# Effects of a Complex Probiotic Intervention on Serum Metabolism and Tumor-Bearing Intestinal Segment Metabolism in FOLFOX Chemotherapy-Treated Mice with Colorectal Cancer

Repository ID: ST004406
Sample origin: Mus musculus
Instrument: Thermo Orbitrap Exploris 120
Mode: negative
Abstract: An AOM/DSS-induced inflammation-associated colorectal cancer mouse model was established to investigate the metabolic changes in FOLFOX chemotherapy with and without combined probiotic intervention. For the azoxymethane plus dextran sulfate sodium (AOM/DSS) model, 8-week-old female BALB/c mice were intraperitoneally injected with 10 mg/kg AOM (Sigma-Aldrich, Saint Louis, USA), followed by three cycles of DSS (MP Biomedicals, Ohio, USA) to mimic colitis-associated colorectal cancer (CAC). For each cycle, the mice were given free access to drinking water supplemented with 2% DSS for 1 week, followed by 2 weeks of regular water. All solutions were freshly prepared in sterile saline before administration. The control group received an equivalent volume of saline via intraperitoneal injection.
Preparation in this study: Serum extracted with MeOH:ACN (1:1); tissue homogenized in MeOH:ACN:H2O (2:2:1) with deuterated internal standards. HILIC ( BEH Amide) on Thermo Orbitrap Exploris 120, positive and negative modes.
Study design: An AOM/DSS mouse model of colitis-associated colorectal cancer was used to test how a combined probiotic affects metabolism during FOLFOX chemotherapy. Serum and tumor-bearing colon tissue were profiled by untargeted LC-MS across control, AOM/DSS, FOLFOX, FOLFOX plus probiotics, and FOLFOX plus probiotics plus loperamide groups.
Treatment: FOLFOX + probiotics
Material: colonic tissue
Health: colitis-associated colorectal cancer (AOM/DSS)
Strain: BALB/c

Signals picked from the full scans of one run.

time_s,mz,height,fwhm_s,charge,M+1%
119,616.346,2.1e5,3,-,-
119,171.027,1.2e6,11,-,-
119,450.261,1.2e6,3,-,-
119,303.093,5.0e5,11,-,-
119,330.202,4.3e5,6,-,-
119,549.291,4.2e5,3,-,-
119,463.301,4.0e5,3,-,-
119,527.309,3.3e5,3,-,-
119,275.057,3.1e5,9,-,-
119,395.032,2.6e5,16,-,-
119,636.102,2.3e5,9,-,-
119,393.197,2.3e5,2,-,-
119,389.289,1.9e5,38,-,-
120,277.023,4.9e5,10,-,-
120,174.001,4.4e5,9,-,-
120,187.001,3.9e5,14,-,-
120,136.891,3.0e5,12,-,-
120,620.130,2.6e5,11,-,-
120,189.975,1.8e5,9,-,-
120,215.048,1.7e5,5,-,-
121,706.377,9.4e5,3,1,33
121,240.098,8.0e5,10,1,15
121,523.275,5.3e5,3,-,-
121,501.293,4.1e5,3,-,-
121,249.987,1.5e5,8,-,-
121,111.020,1.6e6,6,-,-
121,365.049,4.8e5,7,-,-
121,210.037,3.8e5,7,-,-
121,539.248,3.7e5,3,-,-
121,171.014,3.7e5,7,-,-
121,95.025,2.7e5,34,-,-
121,347.035,2.6e5,3,-,-
121,98.020,1.8e5,3,-,-
121,148.040,1.5e5,9,-,-
121,439.094,1.4e5,5,-,-
122,352.050,1.3e6,9,-,-
122,156.990,1.3e6,6,-,-
122,217.002,1.2e6,6,1,6
122,368.023,8.4e5,9,1,12
122,349.075,6.1e5,7,1,14
122,106.041,6.0e5,21,-,-
122,247.013,5.0e5,8,-,-
122,325.031,3.6e5,9,-,-
122,239.987,3.1e5,3,-,-
122,231.035,2.9e5,7,-,-
122,424.282,2.3e5,3,-,-
122,98.021,2.1e5,5,-,-
122,305.069,1.9e5,4,-,-
122,237.007,1.6e5,35,-,-
123,201.025,1.4e6,6,1,12
123,109.040,9.0e5,7,-,-
123,99.008,6.9e5,4,-,-
123,121.029,2.8e5,9,-,-
123,341.004,2.2e5,9,-,-
123,171.040,1.9e5,19,-,-
123,98.030,1.9e5,7,-,-
123,180.027,1.6e5,3,-,-
123,434.053,1.4e5,4,-,-
123,209.948,1.3e6,18,1,13
123,129.019,7.3e5,44,-,-
123,284.061,6.4e5,11,-,-
123,215.053,5.0e5,3,-,-
123,185.042,4.3e5,2,-,-
123,147.066,2.3e5,3,-,-
123,98.029,2.1e5,18,-,-
123,453.001,1.9e5,10,-,-
123,450.027,1.8e5,5,-,-
123,288.965,1.7e5,3,-,-
123,131.071,1.6e5,3,-,-
124,151.061,1.7e6,5,1,5
124,215.072,7.1e5,3,-,-
124,286.060,4.7e5,3,-,-
124,174.016,3.5e5,3,-,-
124,274.017,2.9e5,3,-,-
124,257.042,2.1e5,8,-,-
124,214.076,1.7e5,2,-,-
124,437.027,1.5e5,9,-,-
124,211.082,1.5e5,4,-,-
125,269.053,9.3e5,4,1,11
125,286.176,4.3e5,3,-,-
125,607.346,3.8e5,3,1,42
125,115.003,2.0e5,51,-,-
125,387.031,1.7e5,3,-,-
125,249.078,1.2e6,5,1,10
125,233.077,5.7e5,5,-,-
125,248.081,2.9e5,5,-,-
125,197.066,2.8e5,3,-,-
125,467.300,2.2e5,5,-,-
125,143.046,1.9e5,4,-,-
125,241.118,1.8e5,3,-,-
125,260.058,1.4e5,11,-,-
126,369.227,1.4e6,8,1,25
126,279.134,3.8e5,3,-,-
126,470.274,1.9e5,4,-,-
126,132.012,1.8e5,5,-,-
126,157.011,1.5e5,7,-,-
127,265.118,6.2e5,3,-,-
127,291.044,5.8e5,4,-,-
127,119.947,3.6e5,24,-,-
127,235.039,3.2e5,3,-,-
127,354.039,2.4e5,5,-,-
127,305.055,2.3e5,3,-,-
127,188.971,2.3e5,7,-,-
127,335.059,2.0e5,7,-,-
127,211.946,1.9e5,18,-,-
127,204.012,1.8e5,7,-,-
127,247.042,1.8e5,3,-,-
127,213.066,1.7e5,5,-,-
127,219.014,1.4e5,7,-,-
127,496.303,3.0e5,3,1,40
128,191.082,3.1e5,3,-,-
128,339.013,1.8e5,3,-,-
128,121.944,1.4e5,20,-,-
129,225.926,2.3e5,20,-,-
129,343.128,2.2e5,3,-,-
129,172.994,1.8e5,7,-,-
129,259.075,1.5e5,3,-,-
130,201.124,9.7e5,3,1,9
130,129.030,9.3e5,3,-,-
130,231.134,5.1e5,3,-,-
130,86.024,4.0e5,12,-,-
130,255.046,2.5e5,40,-,-
131,288.083,1.3e6,3,1,8
131,202.987,5.1e5,9,-,-
131,187.009,4.3e5,9,-,-
131,306.070,3.1e5,4,-,-
131,342.058,2.9e5,4,-,-
131,322.043,1.8e5,4,-,-
131,235.108,1.7e5,5,-,-
131,305.073,1.5e6,3,-,-
131,251.103,1.2e6,4,1,14
131,127.001,8.0e5,13,-,-
131,278.054,7.7e5,4,-,-
131,306.057,6.0e5,5,-,-
131,548.158,4.4e5,3,1,20
131,328.039,4.2e5,4,-,-
131,510.157,3.4e5,4,1,24
131,545.183,3.2e5,3,-,-
131,280.051,2.7e5,3,-,-
131,142.975,2.6e5,16,-,-
131,464.177,2.3e5,3,-,-
131,240.035,2.1e5,33,-,-
131,336.080,2.1e5,3,-,-
131,332.109,2.0e5,4,-,-
131,521.139,2.0e5,3,-,-
131,153.030,1.9e5,4,-,-
131,541.334,1.7e5,3,-,-
131,341.109,1.7e5,4,-,-
131,791.243,1.4e5,3,-,-
132,160.040,1.3e6,3,-,-
132,302.098,1.2e6,4,-,-
132,259.012,8.7e5,3,-,-
132,204.030,6.8e5,3,1,10
132,324.080,2.6e5,5,-,-
132,422.057,2.4e5,5,-,-
132,573.153,2.2e5,5,1,32
132,393.162,1.9e5,5,-,-
132,340.054,1.8e5,4,-,-
132,98.021,1.4e5,8,-,-
132,206.045,1.4e5,4,-,-
133,162.939,6.5e5,28,-,-
133,157.025,3.7e5,14,-,-
133,113.035,1.7e5,17,-,-
133,330.166,1.6e5,6,-,-
133,336.061,1.9e5,8,-,-
133,273.065,1.8e5,10,-,-
134,229.007,3.3e5,12,-,-
135,252.978,1.9e5,3,-,-
135,315.973,1.7e5,3,-,-
135,268.952,1.6e5,3,-,-
135,353.929,1.5e5,3,-,-
135,101.981,1.4e5,27,-,-
136,765.441,2.2e5,3,1,48
136,394.161,1.9e5,5,-,-
136,172.097,1.7e5,3,-,-
137,222.951,2.9e5,26,-,-
137,190.071,1.9e5,4,-,-
137,261.124,1.5e5,3,-,-
137,206.974,3.0e5,25,-,-
138,314.064,1.5e6,7,1,11
138,278.087,1.4e6,7,1,12
138,249.091,5.2e5,5,1,9
138,143.991,4.9e5,18,-,-
138,260.077,4.4e5,6,-,-
138,572.298,1.8e5,3,-,-
138,159.965,1.4e5,18,-,-
139,568.266,5.3e5,3,1,30
139,296.616,3.7e5,4,2,26
139,119.035,9.9e5,7,-,-
139,220.082,9.7e5,7,1,10
139,351.140,6.0e5,3,-,-
139,251.103,4.6e5,3,-,-
139,215.027,3.9e5,4,-,-
139,212.053,2.6e5,4,-,-
139,288.039,2.0e5,4,-,-
139,100.040,1.9e5,8,-,-
139,319.114,1.5e5,5,-,-
140,134.047,1.1e6,19,-,-
140,101.060,7.2e5,3,-,-
140,231.134,5.0e5,3,-,-
